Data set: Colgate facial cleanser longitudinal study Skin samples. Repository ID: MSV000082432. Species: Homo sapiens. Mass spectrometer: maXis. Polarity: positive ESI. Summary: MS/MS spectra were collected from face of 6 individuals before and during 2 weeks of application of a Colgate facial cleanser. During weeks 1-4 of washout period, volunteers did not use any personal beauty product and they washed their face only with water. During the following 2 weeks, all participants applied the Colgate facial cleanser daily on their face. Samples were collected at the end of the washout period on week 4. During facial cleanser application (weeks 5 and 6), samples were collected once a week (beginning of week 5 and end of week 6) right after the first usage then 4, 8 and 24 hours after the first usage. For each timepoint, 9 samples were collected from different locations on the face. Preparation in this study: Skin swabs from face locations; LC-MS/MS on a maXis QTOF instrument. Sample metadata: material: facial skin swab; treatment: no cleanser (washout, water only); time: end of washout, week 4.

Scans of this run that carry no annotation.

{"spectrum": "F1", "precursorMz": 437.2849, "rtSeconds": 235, "mz": [127.110, 184.100, 200.985, 218.149, 251.171, 287.096, 394.209, 435.232, 435.272, 437.289], "intensity": [7, 6, 6, 6, 9, 6, 6, 24, 20, 100]}

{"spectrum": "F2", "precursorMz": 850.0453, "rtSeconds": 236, "mz": [157.890, 164.961, 359.938, 563.976, 675.961, 676.009, 808.000, 809.000, 810.011, 850.048], "intensity": [5, 7, 6, 7, 9, 5, 100, 16, 6, 44]}

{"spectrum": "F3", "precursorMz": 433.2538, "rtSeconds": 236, "mz": [127.074, 213.009, 235.125, 256.067, 317.159, 323.144, 397.246, 416.143, 431.194, 431.253], "intensity": [91, 79, 95, 70, 86, 73, 77, 100, 67, 69]}

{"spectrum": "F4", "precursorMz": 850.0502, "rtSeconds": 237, "mz": [235.099, 275.173, 523.238, 543.954, 563.971, 675.988, 695.975, 807.995, 809.013, 850.058], "intensity": [8, 8, 9, 8, 8, 11, 7, 100, 27, 46]}

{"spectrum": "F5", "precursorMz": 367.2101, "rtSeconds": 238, "mz": [160.985, 161.135, 210.151, 219.185, 229.196, 351.252, 365.135, 365.191, 365.230, 367.207], "intensity": [18, 18, 20, 27, 18, 48, 63, 33, 20, 100]}

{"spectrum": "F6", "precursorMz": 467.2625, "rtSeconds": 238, "mz": [122.104, 133.084, 155.105, 159.024, 249.112, 251.136, 267.159, 352.265, 465.250, 467.265], "intensity": [21, 26, 19, 24, 28, 36, 25, 19, 79, 100]}

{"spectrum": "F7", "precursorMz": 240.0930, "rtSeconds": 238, "mz": [105.031, 111.085, 123.110, 154.095, 163.076, 163.115, 164.077, 193.121, 195.142, 205.198], "intensity": [20, 12, 14, 15, 100, 10, 31, 10, 12, 16]}

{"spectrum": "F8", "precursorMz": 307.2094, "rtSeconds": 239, "mz": [99.038, 125.095, 137.008, 214.169, 239.098, 271.183, 289.174, 290.177, 291.189, 305.141], "intensity": [76, 79, 100, 97, 96, 94, 86, 83, 76, 77]}

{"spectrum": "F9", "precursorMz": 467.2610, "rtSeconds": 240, "mz": [207.137, 229.144, 233.109, 239.085, 251.125, 351.185, 447.272, 465.252, 465.290, 467.261], "intensity": [16, 12, 12, 12, 20, 14, 12, 34, 22, 100]}

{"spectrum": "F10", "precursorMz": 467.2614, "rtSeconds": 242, "mz": [163.041, 251.124, 251.156, 261.109, 333.206, 351.169, 449.260, 465.210, 465.263, 467.264], "intensity": [11, 42, 16, 11, 11, 10, 16, 14, 12, 100]}

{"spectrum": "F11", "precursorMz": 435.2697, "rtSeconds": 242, "mz": [147.046, 189.094, 204.083, 209.082, 215.158, 239.052, 417.261, 433.219, 433.257, 435.269], "intensity": [8, 8, 7, 12, 8, 8, 10, 23, 32, 100]}

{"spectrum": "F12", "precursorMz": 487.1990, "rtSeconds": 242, "mz": [153.058, 163.041, 177.054, 187.086, 261.110, 325.145, 326.148, 327.149, 393.217, 485.262], "intensity": [5, 4, 10, 7, 8, 100, 23, 6, 4, 5]}

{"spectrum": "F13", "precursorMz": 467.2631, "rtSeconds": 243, "mz": [99.046, 121.040, 133.098, 153.091, 183.101, 251.123, 293.134, 367.205, 465.249, 467.268], "intensity": [11, 9, 13, 13, 9, 24, 12, 9, 17, 100]}

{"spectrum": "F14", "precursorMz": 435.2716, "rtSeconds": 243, "mz": [149.130, 177.111, 181.113, 189.113, 192.106, 209.079, 215.137, 261.114, 433.254, 435.273], "intensity": [5, 5, 7, 5, 5, 5, 6, 8, 17, 100]}

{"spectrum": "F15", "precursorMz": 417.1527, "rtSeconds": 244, "mz": [139.118, 155.022, 173.060, 181.052, 231.121, 233.070, 245.135, 261.103, 397.223, 415.219], "intensity": [23, 24, 31, 100, 90, 29, 28, 39, 29, 27]}

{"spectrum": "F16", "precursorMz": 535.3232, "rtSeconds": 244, "mz": [177.115, 194.049, 225.113, 261.106, 365.136, 459.280, 473.239, 533.281, 533.326, 535.326], "intensity": [40, 18, 18, 22, 18, 18, 18, 24, 27, 100]}

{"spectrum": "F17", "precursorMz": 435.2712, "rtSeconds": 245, "mz": [137.059, 215.125, 219.080, 251.128, 251.179, 253.157, 415.136, 433.218, 433.252, 435.273], "intensity": [5, 7, 5, 7, 5, 5, 5, 24, 8, 100]}

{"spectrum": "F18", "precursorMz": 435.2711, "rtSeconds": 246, "mz": [121.063, 139.074, 155.067, 173.084, 230.979, 329.167, 335.178, 433.208, 433.253, 435.269], "intensity": [4, 4, 6, 5, 5, 5, 9, 16, 10, 100]}

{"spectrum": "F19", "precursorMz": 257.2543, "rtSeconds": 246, "mz": [103.072, 163.076, 181.063, 196.910, 212.203, 213.202, 220.207, 239.140, 240.138, 257.257], "intensity": [10, 32, 11, 12, 85, 10, 11, 13, 14, 100]}

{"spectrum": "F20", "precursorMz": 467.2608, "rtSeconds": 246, "mz": [123.043, 133.083, 188.064, 251.129, 261.110, 309.163, 449.247, 465.242, 465.285, 467.265], "intensity": [22, 12, 12, 25, 32, 14, 13, 19, 24, 100]}

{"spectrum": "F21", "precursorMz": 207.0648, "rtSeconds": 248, "mz": [99.080, 109.062, 149.063, 192.033, 207.067], "intensity": [11, 11, 17, 8, 100]}

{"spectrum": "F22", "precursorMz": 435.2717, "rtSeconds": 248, "mz": [139.110, 196.162, 250.148, 377.232, 401.216, 417.275, 433.232, 433.255, 433.302, 435.273], "intensity": [6, 5, 6, 9, 7, 9, 10, 10, 7, 100]}

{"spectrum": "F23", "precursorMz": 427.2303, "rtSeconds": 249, "mz": [109.063, 135.082, 143.106, 219.018, 237.140, 267.979, 277.222, 293.180, 322.166, 427.235], "intensity": [16, 11, 10, 14, 14, 11, 15, 11, 13, 100]}

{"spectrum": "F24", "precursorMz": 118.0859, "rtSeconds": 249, "mz": [100.048, 118.085], "intensity": [7, 100]}

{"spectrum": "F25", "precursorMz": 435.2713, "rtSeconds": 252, "mz": [181.051, 187.113, 208.067, 251.060, 291.190, 327.217, 417.258, 433.209, 433.260, 435.269], "intensity": [7, 6, 7, 7, 8, 7, 16, 12, 21, 100]}

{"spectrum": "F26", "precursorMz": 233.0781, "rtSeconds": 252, "mz": [201.117, 217.051, 217.113, 233.076], "intensity": [14, 17, 32, 100]}

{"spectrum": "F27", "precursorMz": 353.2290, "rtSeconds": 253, "mz": [111.083, 121.100, 147.111, 157.066, 165.094, 201.055, 211.038, 334.309, 351.212, 353.227], "intensity": [4, 5, 5, 5, 4, 4, 4, 4, 28, 100]}

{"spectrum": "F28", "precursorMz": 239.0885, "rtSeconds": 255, "mz": [89.061, 105.037, 109.098, 114.948, 164.075, 179.049, 195.170, 209.997, 221.161, 239.086], "intensity": [22, 23, 19, 18, 18, 18, 4, 5, 14, 100]}

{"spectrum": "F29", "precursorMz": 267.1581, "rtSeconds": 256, "mz": [149.092, 151.072, 165.090, 179.054, 190.130, 249.180, 265.186, 267.156], "intensity": [8, 11, 11, 9, 2, 24, 9, 100]}

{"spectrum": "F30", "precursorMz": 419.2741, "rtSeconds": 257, "mz": [167.074, 181.048, 191.071, 271.155, 387.156, 401.268, 403.246, 403.277, 417.225, 419.275], "intensity": [24, 36, 27, 29, 38, 28, 24, 31, 33, 100]}

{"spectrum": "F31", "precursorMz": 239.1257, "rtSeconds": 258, "mz": [105.037, 163.056, 163.075, 164.082, 221.203, 231.074, 239.122], "intensity": [5, 2, 6, 3, 3, 2, 100]}

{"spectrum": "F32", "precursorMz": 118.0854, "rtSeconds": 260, "mz": [99.944, 102.141, 118.088], "intensity": [14, 4, 100]}

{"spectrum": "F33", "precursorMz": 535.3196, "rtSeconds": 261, "mz": [89.060, 162.073, 191.103, 333.198, 356.335, 374.365, 397.997, 499.306, 533.313, 535.319], "intensity": [23, 19, 17, 28, 17, 34, 20, 20, 41, 100]}

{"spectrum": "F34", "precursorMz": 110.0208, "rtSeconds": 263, "mz": [87.004, 96.010, 97.011], "intensity": [84, 54, 100]}

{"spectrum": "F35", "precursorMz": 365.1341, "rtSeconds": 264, "mz": [123.045, 182.088, 183.063, 213.102, 230.129, 233.046, 315.087, 317.201, 363.211, 365.135], "intensity": [24, 21, 25, 20, 22, 29, 21, 34, 80, 100]}

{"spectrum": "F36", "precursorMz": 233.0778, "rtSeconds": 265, "mz": [207.067, 233.075], "intensity": [20, 100]}

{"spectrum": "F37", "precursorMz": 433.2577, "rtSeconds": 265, "mz": [105.072, 107.086, 125.059, 213.134, 222.116, 233.079, 277.180, 351.213, 431.268, 433.257], "intensity": [10, 12, 10, 11, 13, 10, 11, 12, 16, 100]}

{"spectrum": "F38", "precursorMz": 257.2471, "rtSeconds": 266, "mz": [163.073, 203.144, 221.153, 237.223, 257.250], "intensity": [23, 22, 25, 16, 100]}

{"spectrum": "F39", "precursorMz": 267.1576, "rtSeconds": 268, "mz": [123.118, 129.089, 164.982, 191.000, 213.132, 213.162, 231.134, 249.116, 249.143, 267.155], "intensity": [15, 14, 12, 12, 19, 15, 8, 13, 10, 100]}

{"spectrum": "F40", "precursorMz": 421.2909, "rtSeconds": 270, "mz": [137.098, 154.063, 166.121, 211.101, 226.151, 276.193, 330.100, 403.294, 419.280, 421.293], "intensity": [8, 6, 8, 6, 7, 6, 8, 18, 38, 100]}

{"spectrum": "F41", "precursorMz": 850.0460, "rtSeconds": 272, "mz": [248.918, 265.169, 299.933, 431.942, 523.954, 543.973, 675.982, 808.004, 809.017, 850.047], "intensity": [7, 6, 6, 8, 7, 7, 18, 100, 22, 40]}

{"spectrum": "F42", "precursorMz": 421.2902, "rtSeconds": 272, "mz": [223.096, 243.126, 276.179, 302.063, 303.168, 329.179, 387.256, 419.238, 419.280, 421.295], "intensity": [6, 6, 7, 7, 6, 6, 8, 8, 21, 100]}

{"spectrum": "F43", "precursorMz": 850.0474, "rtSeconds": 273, "mz": [207.065, 243.952, 299.922, 440.001, 459.282, 543.961, 675.982, 807.998, 809.010, 850.051], "intensity": [6, 5, 7, 7, 6, 10, 6, 100, 17, 29]}

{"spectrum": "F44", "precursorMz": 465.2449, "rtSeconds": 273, "mz": [109.002, 129.052, 162.100, 172.982, 183.103, 213.018, 249.108, 463.218, 463.272, 465.242], "intensity": [17, 22, 18, 23, 20, 16, 18, 24, 61, 100]}

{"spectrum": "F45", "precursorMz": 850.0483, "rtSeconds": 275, "mz": [107.087, 226.911, 319.184, 387.252, 471.951, 655.986, 675.981, 808.003, 809.010, 850.045], "intensity": [11, 10, 11, 9, 9, 18, 19, 100, 33, 56]}

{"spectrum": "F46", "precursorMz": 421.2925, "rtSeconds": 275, "mz": [149.025, 175.075, 221.147, 240.227, 261.149, 327.172, 403.280, 419.207, 419.274, 421.293], "intensity": [20, 35, 23, 39, 21, 21, 20, 44, 51, 100]}

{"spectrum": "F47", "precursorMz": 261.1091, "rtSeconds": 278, "mz": [197.983, 261.105], "intensity": [13, 100]}

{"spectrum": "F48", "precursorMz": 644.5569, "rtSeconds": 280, "mz": [85.032, 173.921, 239.168, 240.230, 241.236, 301.135, 343.294, 344.304, 365.272, 641.365], "intensity": [16, 16, 16, 100, 16, 16, 99, 40, 20, 19]}

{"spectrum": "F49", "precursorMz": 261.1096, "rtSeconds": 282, "mz": [184.074, 186.101, 192.024, 221.155, 227.039, 227.156, 238.960, 243.033, 243.112, 261.106], "intensity": [15, 15, 16, 12, 17, 14, 9, 13, 16, 100]}

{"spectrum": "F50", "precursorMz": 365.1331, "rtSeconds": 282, "mz": [109.064, 153.089, 183.110, 212.164, 225.081, 247.169, 249.138, 265.144, 267.110, 363.119], "intensity": [80, 80, 96, 84, 94, 72, 100, 86, 77, 64]}

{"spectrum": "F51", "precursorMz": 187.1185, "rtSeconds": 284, "mz": [127.083, 163.113, 164.112, 187.115], "intensity": [30, 38, 15, 100]}

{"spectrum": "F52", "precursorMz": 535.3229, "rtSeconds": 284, "mz": [251.134, 304.198, 305.161, 309.160, 393.216, 419.241, 450.247, 477.278, 533.298, 535.325], "intensity": [32, 29, 31, 39, 40, 58, 27, 31, 95, 100]}

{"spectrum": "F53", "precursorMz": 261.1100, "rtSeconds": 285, "mz": [94.071, 134.096, 175.023, 184.139, 206.119, 219.131], "intensity": [67, 47, 25, 100, 49, 85]}

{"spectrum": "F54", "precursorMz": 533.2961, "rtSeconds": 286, "mz": [131.081, 182.125, 184.077, 185.048, 213.129, 279.167, 477.340, 531.279, 531.357, 533.299], "intensity": [29, 19, 31, 20, 19, 22, 26, 35, 25, 100]}

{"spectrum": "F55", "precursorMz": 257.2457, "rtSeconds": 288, "mz": [102.062, 103.070, 111.079, 125.091, 126.132, 164.153, 167.143, 193.115, 214.058, 240.265], "intensity": [100, 77, 86, 23, 75, 77, 75, 100, 89, 52]}

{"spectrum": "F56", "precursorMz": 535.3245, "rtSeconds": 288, "mz": [165.128, 291.154, 305.186, 335.186, 381.204, 417.221, 420.245, 436.277, 533.295, 535.319], "intensity": [7, 8, 7, 8, 8, 11, 7, 7, 100, 30]}

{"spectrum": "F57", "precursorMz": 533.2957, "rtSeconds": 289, "mz": [143.110, 165.087, 200.173, 220.059, 249.146, 251.124, 279.158, 495.287, 531.329, 533.298], "intensity": [9, 17, 10, 10, 10, 11, 9, 10, 11, 100]}

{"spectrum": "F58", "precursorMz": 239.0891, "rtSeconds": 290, "mz": [113.962, 147.119, 167.105, 183.062, 183.180, 217.076, 221.112, 239.091], "intensity": [22, 27, 18, 19, 17, 15, 20, 100]}

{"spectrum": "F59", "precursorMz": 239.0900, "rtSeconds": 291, "mz": [123.043, 151.099, 161.099, 163.082, 179.073, 222.152, 239.089], "intensity": [6, 5, 8, 11, 4, 7, 100]}

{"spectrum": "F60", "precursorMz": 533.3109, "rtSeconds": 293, "mz": [133.089, 233.075, 239.124, 251.047, 335.190, 372.209, 391.203, 531.307, 531.381, 533.310], "intensity": [12, 13, 13, 14, 14, 14, 13, 36, 15, 100]}
